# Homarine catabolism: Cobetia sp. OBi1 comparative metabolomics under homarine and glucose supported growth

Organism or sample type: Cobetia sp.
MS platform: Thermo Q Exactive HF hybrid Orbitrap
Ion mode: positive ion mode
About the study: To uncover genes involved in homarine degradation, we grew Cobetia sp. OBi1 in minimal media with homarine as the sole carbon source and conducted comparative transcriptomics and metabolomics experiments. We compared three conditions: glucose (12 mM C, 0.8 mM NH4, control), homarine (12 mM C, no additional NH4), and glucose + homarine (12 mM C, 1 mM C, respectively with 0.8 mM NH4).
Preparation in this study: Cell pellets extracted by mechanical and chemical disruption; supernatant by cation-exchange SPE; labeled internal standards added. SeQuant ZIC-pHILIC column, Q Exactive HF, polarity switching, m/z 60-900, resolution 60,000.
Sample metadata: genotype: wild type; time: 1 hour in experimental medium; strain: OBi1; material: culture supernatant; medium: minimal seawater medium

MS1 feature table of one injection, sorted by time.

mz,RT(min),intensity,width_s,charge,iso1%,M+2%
121.029,3.54,1.9e4,5,-,-,-
382.131,3.55,1.3e5,128,-,-,-
186.186,3.55,2.9e4,39,-,-,-
213.160,3.55,2.0e4,8,-,-,-
89.060,3.55,1.8e4,17,-,-,-
70.041,3.57,2.6e4,15,-,-,-
171.067,3.57,1.9e4,26,-,-,-
258.280,3.58,2.2e4,7,-,-,-
68.050,3.58,2.2e4,24,-,-,-
153.103,3.58,2.2e4,17,-,-,-
172.040,3.58,2.1e4,5,-,-,-
428.276,3.58,2.1e4,9,-,-,-
169.098,3.58,2.0e4,15,-,-,-
121.076,3.58,2.0e4,6,-,-,-
229.073,3.58,1.9e4,7,-,-,-
155.154,3.60,2.6e4,10,-,-,-
193.134,3.60,2.3e4,17,-,-,-
112.051,3.61,5.0e4,26,-,-,-
148.087,3.61,4.0e4,115,-,-,-
149.060,3.61,2.1e4,14,-,-,-
370.963,3.63,2.9e4,26,-,-,-
431.385,3.63,2.2e4,4,-,-,-
77.039,3.63,2.1e4,24,-,-,-
318.301,3.63,2.0e4,19,-,-,-
230.045,3.64,8.3e4,37,-,-,-
226.054,3.64,3.4e4,95,-,-,-
227.417,3.64,2.5e4,19,-,-,-
157.098,3.64,2.2e4,12,-,-,-
188.054,3.64,2.0e4,10,-,-,-
188.071,3.66,4.0e4,17,-,-,-
84.045,3.66,3.7e4,35,-,-,-
140.127,3.66,2.9e4,52,-,-,-
240.077,3.66,2.8e4,11,-,-,-
288.944,3.66,2.6e4,34,-,-,-
243.207,3.66,2.6e4,68,-,-,-
145.040,3.66,2.3e4,29,-,-,-
240.066,3.66,2.1e4,9,-,-,-
411.110,3.67,5.8e4,22,-,-,-
99.069,3.67,5.5e4,20,-,-,-
162.066,3.67,5.3e4,50,-,-,-
286.213,3.67,2.4e4,70,-,-,-
145.097,3.69,8.3e4,27,-,-,-
273.254,3.69,3.0e4,30,-,-,-
239.966,3.69,2.7e4,12,-,-,-
203.082,3.69,2.5e4,21,-,-,-
117.067,3.69,2.2e4,16,-,-,-
194.155,3.69,2.2e4,8,-,-,-
371.093,3.70,2.4e4,5,-,-,-
241.964,3.70,2.2e4,10,-,-,-
366.052,3.72,7.9e4,24,-,-,-
240.104,3.74,7.4e4,9,-,-,-
105.045,3.74,6.2e4,7,-,-,-
111.045,3.74,4.2e4,19,-,-,-
190.964,3.74,2.5e4,10,-,-,-
334.311,3.74,2.2e4,8,-,-,-
141.103,3.74,2.0e4,9,-,-,-
216.124,3.74,1.9e4,15,-,-,-
709.516,3.74,1.8e4,10,-,-,-
272.970,3.75,1.1e5,117,-,-,-
164.035,3.75,9.4e4,21,-,-,-
242.045,3.75,4.5e4,12,-,-,-
323.057,3.75,4.1e4,55,-,-,-
97.085,3.75,2.3e4,49,-,-,-
136.062,3.75,2.2e4,26,-,-,-
124.112,3.75,2.0e4,7,-,-,-
721.507,3.75,1.8e4,12,-,-,-
216.033,3.77,6.3e4,17,-,-,-
231.040,3.77,3.2e4,43,-,-,-
139.076,3.77,2.4e4,12,-,-,-
121.077,3.77,2.3e4,6,-,-,-
536.166,3.77,2.3e4,15,-,-,-
188.966,3.77,2.2e4,18,-,-,-
156.139,3.77,2.2e4,40,-,-,-
282.031,3.78,2.6e4,13,-,-,-
406.057,3.78,1.9e4,13,-,-,-
126.128,3.80,2.0e4,17,-,-,-
72.045,3.80,1.8e4,10,-,-,-
338.093,3.80,1.8e4,7,-,-,-
136.040,3.81,8.3e4,23,-,-,-
123.041,3.81,3.1e4,53,-,-,-
227.212,3.81,3.0e4,80,-,-,-
377.144,3.81,2.0e4,7,-,-,-
172.097,3.83,1.2e5,28,-,-,-
174.096,3.83,3.8e4,24,-,-,-
167.107,3.83,1.7e4,6,-,-,-
105.045,3.84,8.2e4,8,-,-,-
127.123,3.84,2.2e4,16,-,-,-
340.349,3.84,2.1e4,6,-,-,-
188.165,3.86,2.6e4,11,-,-,-
219.048,3.86,2.3e4,10,-,-,-
204.124,3.86,2.1e4,6,-,-,-
220.119,3.86,2.1e4,23,-,-,-
241.004,3.86,1.8e4,5,-,-,-
186.186,3.87,2.8e4,16,-,-,-
229.200,3.87,2.5e4,7,-,-,-
231.252,3.89,2.7e4,25,-,-,-
148.040,3.89,2.4e4,9,-,-,-
73.085,3.89,2.0e4,7,-,-,-
162.055,3.90,1.6e5,26,-,-,-
128.071,3.90,1.5e5,36,-,-,-
